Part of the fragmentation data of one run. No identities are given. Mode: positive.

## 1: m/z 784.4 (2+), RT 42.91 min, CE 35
425.3 21
554.4 38
691.4 26
717.5 65
720.4 16
766.5 31
830.5 41
833.4 19
851.6 28
977.7 21
996.5 14
1014.7 17
1064.8 22
1103.7 18
1121.7 100
1143.5 19
1234.8 33
1306.7 20

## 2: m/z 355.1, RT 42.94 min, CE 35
267.0 100
269.2 1
284.9 18
310.2 1
336.4 2
337.2 5
338.4 1
339.2 4

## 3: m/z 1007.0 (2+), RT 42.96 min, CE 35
666.4 17
753.6 39
810.5 100
811.6 28
923.7 19
988.5 33
989.4 37
990.7 19
992.0 16
1169.7 30
1203.6 40
1204.7 17
1240.8 26
1260.6 17
1311.7 57
1313.0 20
1424.8 36
1426.0 16

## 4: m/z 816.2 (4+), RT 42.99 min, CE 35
687.4 55
732.9 48
753.0 24
770.6 67
776.5 45
789.3 25
798.3 100
804.5 40
834.6 28
847.5 39
853.3 78
859.4 33
861.3 27
870.1 31
935.6 68
1098.7 25
1099.3 28
1205.8 43

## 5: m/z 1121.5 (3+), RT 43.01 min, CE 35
425.3 13
878.5 9
1007.6 13
1040.5 11
1056.3 10
1063.4 10
1085.6 18
1086.7 13
1091.7 11
1092.6 14
1100.1 10
1101.3 10
1102.6 49
1103.8 100
1104.7 25
1105.9 11
1108.5 11
1448.9 10

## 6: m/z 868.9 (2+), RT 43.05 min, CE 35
328.2 27
538.5 16
647.3 20
701.5 20
718.5 12
809.2 13
810.5 51
836.9 12
849.9 19
850.8 33
853.9 11
856.2 19
1019.7 16
1036.3 20
1090.6 13
1199.6 19
1391.7 11
1409.5 100

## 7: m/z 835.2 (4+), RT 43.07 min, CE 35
605.7 26
758.5 70
759.5 51
765.5 100
780.3 74
803.0 48
816.9 26
817.7 39
822.4 81
855.3 25
881.8 31
932.7 25
991.0 25
1008.7 82
1009.4 39
1065.3 28
1290.7 23
1291.5 29

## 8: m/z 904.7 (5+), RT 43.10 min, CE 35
858.6 20
875.4 8
882.1 9
886.6 9
887.6 9
889.8 8
977.7 9
1028.6 6
1033.6 9
1037.9 7
1066.1 18
1090.0 10
1091.0 7
1094.3 100
1110.6 7
1113.4 7
1144.2 9
1181.9 9

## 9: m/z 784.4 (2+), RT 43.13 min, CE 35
425.4 34
447.3 23
554.5 45
691.4 28
717.5 94
765.4 36
766.4 58
830.6 51
833.6 24
851.4 49
977.7 52
996.4 27
1014.6 45
1064.8 27
1103.7 28
1121.7 100
1143.5 37
1235.0 29

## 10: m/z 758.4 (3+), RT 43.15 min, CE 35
474.4 21
688.7 14
693.4 12
698.4 12
714.6 12
739.8 18
740.8 100
741.6 29
746.6 42
749.5 12
775.0 12
775.7 24
891.7 15
900.5 24
965.1 19
1000.5 29
1041.3 31
1050.2 40

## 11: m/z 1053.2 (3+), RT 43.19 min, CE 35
529.2 2
894.3 3
967.0 2
972.8 3
1035.8 1
1102.6 4
1160.0 4
1209.5 2
1242.6 2
1273.7 2
1306.2 1
1307.1 2
1315.6 100
1370.8 3
1379.7 2
1422.9 4
1423.5 3
1458.7 3

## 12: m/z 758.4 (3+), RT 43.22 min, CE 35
474.4 40
688.5 24
714.5 19
739.9 25
740.8 100
741.6 53
746.4 56
747.2 18
775.5 53
793.5 19
891.8 24
900.5 20
991.8 30
1000.8 48
1041.0 40
1041.7 16
1050.1 61
1050.9 19

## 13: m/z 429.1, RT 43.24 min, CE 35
319.0 5
335.1 1
341.0 100
357.4 2
358.6 13
383.2 1
385.3 1
393.0 1
401.2 1
410.2 5
411.1 10
412.3 1
428.9 1

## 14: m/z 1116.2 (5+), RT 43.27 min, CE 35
914.4 28
959.9 21
964.5 44
1045.6 23
1056.5 29
1096.4 45
1098.4 30
1099.8 83
1100.4 27
1103.6 100
1175.7 22
1200.6 24
1201.7 23
1220.6 39
1229.7 34
1257.4 28
1286.0 25
1343.9 33

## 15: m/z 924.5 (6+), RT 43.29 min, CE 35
780.2 100
826.9 79
896.9 49
905.9 53
906.8 90
907.6 100
909.9 53
960.0 47
1008.8 54
1031.2 50
1102.2 64
1106.5 56
1125.4 52
1138.5 61
1170.7 47
1175.4 52
1188.4 48
1197.0 73

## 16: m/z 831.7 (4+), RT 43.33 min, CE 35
379.8 23
605.7 33
758.5 50
759.7 28
765.7 28
773.1 34
780.3 41
798.8 26
812.0 28
814.4 53
816.7 37
817.8 40
818.8 81
932.8 23
1001.7 100
1002.4 43
1058.1 22
1058.9 22

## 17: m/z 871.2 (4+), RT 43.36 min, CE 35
544.4 62
766.2 32
799.1 84
811.8 15
847.6 14
852.8 26
853.6 15
854.7 14
924.1 14
971.6 29
1055.9 23
1087.7 84
1088.8 16
1148.5 46
1149.2 17
1198.2 100
1198.8 56
1412.8 14

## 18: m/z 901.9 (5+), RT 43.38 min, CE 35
435.4 27
854.7 27
856.7 30
878.6 29
879.7 41
882.3 43
883.7 87
886.9 44
1033.7 36
1062.1 36
1090.2 100
1090.8 40
1110.4 27
1138.5 41
1366.8 37
1512.8 29
1528.7 28
1529.8 67

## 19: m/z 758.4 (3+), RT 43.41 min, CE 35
474.3 30
587.6 21
684.5 24
688.6 25
698.7 28
739.6 23
740.7 100
741.5 90
742.7 25
746.7 71
775.6 45
834.9 26
891.7 36
900.4 27
965.2 23
1000.7 33
1041.2 49
1050.1 70

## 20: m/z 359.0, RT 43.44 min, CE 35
212.0 5
245.1 4
264.9 4
268.2 6
269.1 18
270.0 20
271.0 12
285.4 4
288.0 4
300.1 4
315.2 5
318.0 4
323.1 5
327.1 9
340.4 24
341.1 100
342.1 8
358.7 11

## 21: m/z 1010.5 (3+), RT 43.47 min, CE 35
830.1 2
834.7 3
871.6 3
930.3 3
1038.6 5
1095.7 3
1096.4 5
1145.6 7
1242.6 3
1251.4 75
1252.0 100
1306.8 3
1307.5 2
1316.0 3
1358.7 4
1359.5 8
1394.3 2
1395.0 3

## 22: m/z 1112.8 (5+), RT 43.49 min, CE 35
906.2 30
910.3 100
951.5 18
959.1 52
1053.4 21
1171.7 24
1196.6 22
1213.1 19
1213.9 19
1225.5 31
1251.1 21
1251.9 42
1282.0 19
1289.3 25
1344.5 20
1438.1 17
1924.0 20
1925.1 18

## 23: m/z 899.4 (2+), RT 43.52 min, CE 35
846.4 10
850.4 14
854.6 12
855.3 16
871.9 18
878.9 33
882.9 12
961.7 20
965.0 11
1030.4 13
1058.1 10
1058.7 26
1086.2 22
1087.0 100
1105.9 17
1118.4 12
1133.9 12
1139.6 16

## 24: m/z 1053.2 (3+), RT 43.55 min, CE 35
511.3 2
529.4 2
894.0 4
1036.2 5
1102.4 4
1160.0 5
1209.6 3
1242.6 2
1274.0 2
1306.7 2
1315.7 100
1316.4 24
1371.0 2
1371.7 3
1379.7 4
1423.2 8
1458.4 4
1459.3 2

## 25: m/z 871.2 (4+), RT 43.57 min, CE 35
544.6 88
728.7 13
756.8 14
766.0 17
799.3 85
810.5 13
852.8 24
853.7 18
854.9 14
855.9 13
971.8 36
1055.8 29
1087.7 100
1088.7 19
1112.5 14
1148.9 78
1198.2 98
1198.8 83

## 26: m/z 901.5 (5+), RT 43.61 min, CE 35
854.1 15
858.5 30
875.4 22
882.3 41
883.2 12
889.3 23
961.6 32
968.5 12
996.7 18
1001.0 14
1029.4 22
1033.8 25
1053.6 12
1062.1 30
1090.3 100
1110.7 27
1138.3 23
1144.2 21

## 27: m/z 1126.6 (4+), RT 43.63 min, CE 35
910.3 63
1052.3 71
1209.7 56
1220.5 60
1243.2 50
1275.7 37
1281.1 100
1281.7 45
1291.3 40
1296.5 40
1297.1 72
1319.2 45
1334.6 75
1343.7 86
1344.6 28
1357.2 52
1378.3 45
1416.1 54

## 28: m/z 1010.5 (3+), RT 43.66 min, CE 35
529.3 2
830.4 4
834.7 3
838.0 3
929.8 3
952.8 3
967.9 2
989.4 2
992.5 4
993.4 4
1038.4 4
1095.9 4
1145.9 2
1242.2 2
1251.5 100
1315.6 3
1359.1 6
1394.5 2

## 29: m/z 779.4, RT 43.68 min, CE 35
437.2 11
480.5 19
534.3 16
551.4 27
609.4 9
636.5 8
647.4 10
648.3 9
664.5 38
665.7 9
666.5 50
734.5 16
744.5 21
751.4 36
758.4 9
760.8 15
761.5 73
762.6 100

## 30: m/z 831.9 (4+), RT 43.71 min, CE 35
758.5 50
759.7 24
773.3 50
798.8 20
814.5 32
815.9 20
816.8 30
818.9 100
882.7 24
932.7 20
986.0 22
999.4 22
1000.2 23
1001.9 94
1058.4 30
1060.8 21
1070.0 21
1284.2 23

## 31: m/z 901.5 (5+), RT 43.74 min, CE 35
854.0 25
858.4 20
870.7 14
875.3 19
878.2 15
882.4 44
883.4 18
889.1 16
961.6 27
1000.9 17
1033.9 15
1062.0 34
1085.9 14
1090.2 100
1110.6 23
1138.3 32
1144.2 17
1528.8 18

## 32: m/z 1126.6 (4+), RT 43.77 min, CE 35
910.3 37
1052.3 49
1108.8 28
1111.0 31
1111.8 31
1172.2 33
1209.8 39
1220.6 43
1243.0 59
1275.9 26
1281.3 100
1296.8 61
1319.0 56
1334.6 54
1343.9 56
1357.1 44
1378.2 45
1453.9 25

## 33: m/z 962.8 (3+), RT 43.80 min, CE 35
432.4 25
636.5 42
703.4 27
764.9 30
790.8 35
799.4 42
808.6 41
847.7 31
945.5 74
1141.4 33
1142.7 25
1219.3 50
1228.1 52
1228.8 35
1271.8 100
1278.0 28
1358.8 32
1370.9 32

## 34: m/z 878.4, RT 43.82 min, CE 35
551.4 12
579.4 9
650.5 12
651.4 9
664.6 14
692.4 10
761.3 13
763.7 8
764.9 16
765.6 43
779.4 12
832.5 8
833.5 21
843.6 20
850.5 70
859.5 12
860.5 89
861.6 100

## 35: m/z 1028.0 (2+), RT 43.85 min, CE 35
677.6 26
806.3 44
834.7 47
839.5 22
897.6 34
927.9 95
971.3 17
988.2 100
1010.6 30
1011.6 36
1012.7 28
1199.7 63
1200.7 51
1386.0 22
1386.9 19
1611.9 21
1668.0 23
1669.0 24

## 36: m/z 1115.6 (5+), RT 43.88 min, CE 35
964.2 21
1053.1 23
1056.3 29
1096.3 24
1098.9 28
1099.6 68
1100.2 41
1102.9 33
1103.5 100
1175.6 29
1184.4 26
1200.2 23
1212.9 31
1229.1 56
1257.4 20
1269.9 25
1286.0 22
1343.7 36

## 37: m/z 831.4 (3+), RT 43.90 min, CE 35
496.3 9
516.3 9
567.4 10
635.7 11
644.6 15
714.6 9
775.0 9
782.6 9
801.6 7
890.3 31
963.8 86
990.5 8
999.4 100
1055.8 74
1112.2 29
1112.9 18
1162.0 10
1205.7 9

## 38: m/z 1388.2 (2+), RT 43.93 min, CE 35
690.4 6
942.1 13
1016.6 4
1034.8 7
1043.7 100
1124.6 5
1145.1 28
1205.7 4
1226.2 33
1298.1 4
1303.6 4
1307.2 74
1356.2 5
1369.6 4
1370.4 3
1372.2 8
1527.9 4
1883.1 12

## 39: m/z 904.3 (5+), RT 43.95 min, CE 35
854.1 30
858.1 25
858.9 32
860.7 17
872.0 24
875.6 29
878.2 19
882.4 40
886.8 40
968.3 21
975.6 47
1062.0 25
1090.4 100
1094.3 24
1110.7 36
1138.3 39
1139.0 25
1144.3 33

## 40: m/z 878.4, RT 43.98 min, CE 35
551.4 12
650.4 7
664.7 8
692.7 8
747.5 8
761.5 13
763.6 9
764.8 10
765.5 51
779.5 13
832.7 8
833.6 19
843.6 15
850.0 11
850.6 57
859.9 16
860.6 80
861.6 100

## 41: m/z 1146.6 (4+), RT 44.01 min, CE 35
943.3 6
1044.9 6
1045.7 7
1064.7 5
1106.5 5
1122.7 10
1126.6 23
1127.2 21
1129.1 6
1130.1 5
1131.2 100
1185.8 12
1186.8 8
1348.8 9
1349.9 7
1413.8 6
1445.6 11
1446.5 8

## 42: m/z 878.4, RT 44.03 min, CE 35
551.4 14
579.5 7
650.4 11
664.4 13
692.4 11
748.5 8
749.5 7
761.4 17
763.6 12
765.4 73
779.5 17
833.5 20
842.5 7
843.5 19
850.4 77
859.9 25
860.7 100
861.6 93

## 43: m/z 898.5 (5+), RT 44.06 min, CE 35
850.5 20
854.5 16
855.2 20
872.0 23
878.8 28
884.7 12
961.7 29
964.9 15
1030.5 17
1058.4 31
1086.3 25
1087.1 100
1105.1 12
1106.1 17
1133.7 20
1138.8 11
1139.8 31
1526.8 13

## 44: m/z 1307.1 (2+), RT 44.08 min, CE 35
528.4 4
942.2 16
1003.6 3
1016.8 2
1034.5 5
1043.8 100
1124.6 4
1145.2 27
1217.2 3
1226.1 37
1227.0 3
1274.3 2
1288.7 4
1289.6 3
1471.0 5
1527.9 5
1675.0 4
1883.1 15

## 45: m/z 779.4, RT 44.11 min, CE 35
437.2 12
480.4 16
534.4 10
551.4 21
591.5 8
646.4 8
647.4 11
648.5 9
664.5 19
666.5 37
733.6 9
734.6 15
743.6 8
744.6 19
747.3 6
751.5 36
761.5 83
762.5 100

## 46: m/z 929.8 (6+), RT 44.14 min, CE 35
758.5 81
770.2 40
854.0 47
858.5 53
900.0 54
903.5 77
907.1 91
911.0 47
998.9 73
1110.6 48
1133.5 39
1134.1 32
1138.2 100
1144.4 71
1161.8 35
1181.9 39
1200.8 46
1205.2 67

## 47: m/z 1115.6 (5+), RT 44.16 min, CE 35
943.2 19
964.7 22
1056.5 28
1099.0 35
1100.0 78
1103.4 100
1159.5 16
1176.0 15
1184.5 15
1200.6 22
1213.3 23
1228.7 21
1229.4 32
1257.4 40
1270.0 16
1286.0 21
1343.7 33
1446.1 20

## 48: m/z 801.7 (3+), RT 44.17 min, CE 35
469.4 17
547.9 12
597.5 10
604.3 5
723.9 13
733.2 6
790.0 5
895.5 5
904.0 12
939.6 13
959.4 7
968.3 35
1032.9 5
1041.8 20
1106.2 5
1106.8 9
1115.4 100
1196.8 7

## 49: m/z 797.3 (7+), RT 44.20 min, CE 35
548.3 38
756.2 60
758.7 92
770.0 38
775.1 45
779.3 55
785.0 38
854.4 39
858.5 35
877.9 42
881.6 67
884.9 52
896.6 40
903.7 50
907.2 100
910.9 63
960.9 65
1107.5 34

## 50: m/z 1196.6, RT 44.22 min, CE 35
452.4 4
469.2 3
597.3 3
693.4 5
710.6 100
825.5 5
922.7 4
1052.8 4
1121.8 4
1131.7 4
1148.7 4
1154.6 2
1160.9 6
1161.8 8
1162.8 3
1166.7 5
1178.7 54
1179.8 53

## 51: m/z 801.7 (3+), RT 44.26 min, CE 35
469.3 16
548.0 13
597.4 11
604.3 5
723.9 13
733.0 6
790.1 7
895.4 7
904.2 18
939.6 16
959.3 7
968.2 36
1041.8 20
1106.1 8
1106.8 6
1115.3 100
1178.8 5
1196.8 7

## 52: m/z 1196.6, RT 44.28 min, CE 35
597.4 3
676.5 3
693.4 3
710.5 100
825.6 4
882.6 3
922.6 3
1052.6 3
1121.6 4
1131.7 4
1148.8 4
1154.2 6
1160.7 5
1161.7 9
1162.7 3
1166.8 4
1178.7 55
1179.7 52

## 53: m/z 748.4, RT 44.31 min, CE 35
405.3 11
481.4 20
504.3 7
532.4 8
534.3 28
580.4 31
603.3 49
619.5 12
631.4 100
633.5 9
649.4 39
659.5 7
702.5 46
703.6 8
712.3 10
720.5 57
730.3 91
731.5 7

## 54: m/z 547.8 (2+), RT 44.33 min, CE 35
440.9 13
474.5 5
475.4 6
480.9 5
489.2 19
496.4 13
497.1 5
498.4 100
512.3 7
529.1 17
530.2 12
533.9 55
538.8 10
580.4 8
748.6 6
880.6 5
977.6 6
995.6 9

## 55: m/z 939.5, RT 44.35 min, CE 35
343.2 2
452.3 3
519.6 1
635.4 2
675.5 2
693.5 2
710.5 100
716.8 2
852.5 2
860.6 2
875.8 2
903.4 2
904.3 2
919.7 3
921.3 6
922.1 3
922.7 30
925.4 2

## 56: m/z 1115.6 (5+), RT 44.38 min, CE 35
964.4 22
1056.5 33
1096.5 30
1099.5 48
1100.3 54
1103.2 100
1103.8 69
1175.3 18
1200.2 27
1224.7 21
1229.2 66
1241.6 26
1257.2 39
1266.1 17
1286.1 18
1344.1 26
1445.8 24
1446.7 18

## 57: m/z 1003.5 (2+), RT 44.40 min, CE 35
887.9 23
918.2 22
923.5 20
945.3 32
958.6 46
984.2 23
984.9 41
985.9 26
1045.8 19
1048.8 64
1147.9 48
1188.8 23
1234.8 83
1381.9 61
1452.9 25
1510.0 100
1638.6 27
1697.1 19

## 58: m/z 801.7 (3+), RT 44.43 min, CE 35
469.3 19
547.9 13
597.4 11
604.4 6
724.0 18
733.1 7
783.8 6
790.0 8
895.4 7
904.1 17
939.6 16
959.3 7
968.2 44
1032.8 6
1041.7 17
1106.4 13
1115.3 100
1196.7 7

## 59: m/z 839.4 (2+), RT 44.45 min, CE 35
489.5 57
588.5 40
649.3 25
735.5 68
778.4 19
796.5 31
820.7 27
821.6 35
882.6 50
925.6 16
943.4 27
1011.7 46
1072.6 21
1082.8 52
1090.5 48
1189.6 100
1432.7 25
1503.6 35

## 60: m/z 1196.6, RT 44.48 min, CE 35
675.6 5
710.5 100
825.6 5
837.3 5
861.8 5
882.6 13
992.7 6
1045.9 5
1121.8 19
1143.0 7
1160.1 5
1160.8 8
1161.7 11
1166.8 6
1175.8 7
1178.2 19
1178.9 56
1179.8 57

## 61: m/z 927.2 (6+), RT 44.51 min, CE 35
758.7 39
780.2 55
858.4 55
900.3 71
903.8 100
911.0 41
957.4 34
968.3 50
972.7 36
990.9 35
1110.6 50
1129.5 59
1138.4 62
1144.3 66
1157.6 49
1179.4 58
1182.0 37
1201.2 82

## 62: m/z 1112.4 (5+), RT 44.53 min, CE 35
932.7 35
953.2 45
959.3 86
1045.8 40
1053.2 85
1171.1 39
1171.8 55
1196.6 68
1201.8 49
1220.5 39
1224.8 100
1225.5 77
1253.4 81
1281.9 80
1334.7 36
1343.8 59
1437.8 58
1438.6 37

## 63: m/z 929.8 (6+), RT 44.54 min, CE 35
758.5 94
854.2 36
858.8 54
903.7 55
907.2 94
961.0 98
968.5 34
998.7 39
1037.7 37
1133.6 49
1138.9 44
1144.3 53
1162.2 33
1182.2 37
1183.7 50
1201.1 76
1205.7 100
1296.8 29

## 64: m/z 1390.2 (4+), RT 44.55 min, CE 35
932.7 38
951.2 42
1045.7 45
1201.8 55
1316.0 48
1334.7 45
1343.9 62
1437.7 100
1475.0 35
1480.7 98
1505.8 53
1523.7 45
1555.4 41
1556.5 33
1561.4 84
1594.5 96
1632.8 88
1670.5 43

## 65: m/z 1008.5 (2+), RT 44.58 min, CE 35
758.6 20
828.1 10
836.9 73
845.6 19
932.6 44
933.7 17
942.5 11
951.5 100
971.6 35
972.6 15
991.1 10
991.8 13
1045.7 41
1046.7 19
1084.7 19
1201.8 42
1202.9 18
1315.0 16

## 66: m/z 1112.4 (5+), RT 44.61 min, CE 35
932.6 21
951.5 23
953.4 19
958.9 39
1045.7 24
1053.2 43
1171.2 21
1171.8 28
1196.5 57
1201.7 36
1220.7 23
1225.1 100
1253.4 45
1258.5 19
1282.1 32
1334.6 25
1343.7 29
1438.1 42

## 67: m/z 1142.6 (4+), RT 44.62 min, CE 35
758.6 23
836.8 26
845.6 19
932.7 32
951.2 20
959.0 43
1045.7 37
1201.8 43
1202.8 19
1212.9 27
1251.3 30
1289.2 21
1325.7 18
1332.2 22
1428.8 18
1429.7 20
1437.7 100
1438.6 41

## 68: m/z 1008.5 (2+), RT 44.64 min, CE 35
758.7 26
780.4 16
836.9 100
845.6 28
932.6 57
933.7 22
943.0 21
951.1 71
951.8 60
971.7 49
991.1 19
991.9 18
1045.7 62
1046.7 23
1084.7 26
1201.8 49
1202.9 23
1314.9 24

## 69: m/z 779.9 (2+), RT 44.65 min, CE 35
514.4 35
551.3 21
601.7 35
627.5 21
658.0 22
664.4 25
666.4 25
751.5 29
758.5 30
761.5 57
762.5 100
763.6 19
771.3 24
845.6 18
932.6 68
933.7 21
1045.7 48
1046.9 19

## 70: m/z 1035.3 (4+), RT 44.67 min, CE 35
758.5 19
836.8 26
932.6 31
947.5 20
951.4 39
953.4 33
959.1 100
1009.0 19
1020.7 28
1022.7 32
1116.5 23
1201.7 53
1248.8 21
1250.8 21
1265.9 22
1332.1 24
1437.7 58
1438.7 20

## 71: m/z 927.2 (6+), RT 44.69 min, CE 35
758.6 23
762.2 22
780.0 25
854.1 22
858.5 42
882.1 29
896.8 23
900.3 39
904.0 100
968.4 44
972.8 32
1110.7 34
1129.7 42
1138.2 23
1144.3 34
1182.0 26
1201.2 53
1296.8 26

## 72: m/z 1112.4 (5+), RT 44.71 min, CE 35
932.5 28
951.4 28
958.9 34
959.6 21
1045.8 29
1053.2 55
1171.7 42
1196.3 57
1201.8 34
1220.6 24
1224.5 21
1225.2 100
1253.4 55
1282.1 37
1332.0 21
1334.6 25
1343.8 38
1438.1 39

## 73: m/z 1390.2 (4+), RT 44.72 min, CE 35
932.6 36
1045.7 41
1201.9 44
1315.9 45
1343.7 64
1437.4 38
1438.2 100
1480.6 89
1481.4 39
1505.8 52
1523.5 55
1543.3 42
1555.9 40
1561.5 78
1594.7 75
1627.2 48
1632.7 73
1670.7 35

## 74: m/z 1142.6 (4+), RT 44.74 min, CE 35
758.5 34
836.8 45
932.6 66
951.9 44
953.0 35
959.0 60
1045.7 61
1169.5 35
1201.9 54
1213.0 47
1251.2 38
1289.0 42
1325.9 36
1338.0 40
1429.3 50
1437.3 77
1438.0 100
1438.7 60

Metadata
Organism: Homo sapiens
Mass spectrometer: Thermo LTQ XL
This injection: method: gel loaded with 2ug_Protein; treatment: exercise on treadmill; material: sweat; fraction: gel slice H; chromatography: Reversed phase; Easy-Spray PepMap 50µm x 150µm, 100Å, 2µm
Title: The in-gel proteomic characterization of exercise-induced sweat - (part III)
Accession: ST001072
